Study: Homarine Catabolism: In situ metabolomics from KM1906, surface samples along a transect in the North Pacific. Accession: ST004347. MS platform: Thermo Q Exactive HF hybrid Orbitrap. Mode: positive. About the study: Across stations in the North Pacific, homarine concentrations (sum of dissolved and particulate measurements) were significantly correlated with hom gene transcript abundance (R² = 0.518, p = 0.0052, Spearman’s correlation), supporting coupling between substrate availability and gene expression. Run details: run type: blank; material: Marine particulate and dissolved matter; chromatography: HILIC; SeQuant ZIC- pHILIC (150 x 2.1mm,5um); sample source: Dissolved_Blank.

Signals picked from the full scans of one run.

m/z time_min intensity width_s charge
382.877 4.36 1.7e4 12 -
170.072 4.36 1.7e4 6 -
220.061 4.36 1.6e4 13 -
112.040 4.38 1.3e5 34 -
208.170 4.38 2.7e4 30 -
101.060 4.38 2.1e4 16 -
343.154 4.38 2.0e4 7 -
234.207 4.38 2.0e4 6 -
136.051 4.39 7.6e4 28 -
230.056 4.39 2.0e4 7 -
416.374 4.39 1.8e4 8 -
388.212 4.41 2.8e4 40 -
198.128 4.41 2.7e4 14 -
493.328 4.41 2.2e4 25 -
208.935 4.41 2.2e4 55 -
219.077 4.41 1.6e4 8 -
209.102 4.41 1.6e4 14 -
167.045 4.42 5.1e4 32 -
206.045 4.42 3.0e4 43 -
384.157 4.42 2.6e4 48 -
122.060 4.42 2.6e4 40 -
117.103 4.42 2.4e4 18 -
428.276 4.42 2.1e4 28 -
142.098 4.42 2.1e4 10 -
242.056 4.42 1.7e4 5 -
251.223 4.42 1.7e4 38 -
155.118 4.44 2.4e4 67 -
265.061 4.44 2.2e4 30 -
262.238 4.44 2.1e4 8 -
167.107 4.44 1.9e4 17 -
154.086 4.44 1.8e4 55 -
202.061 4.44 1.8e4 11 -
149.117 4.44 1.7e4 6 -
257.056 4.44 1.7e4 16 -
125.082 4.46 1.6e4 16 -
278.903 4.47 2.3e4 21 -
195.092 4.49 2.0e4 6 -
213.094 4.49 1.6e4 24 -
105.045 4.50 4.4e4 74 -
98.024 4.50 2.3e4 22 -
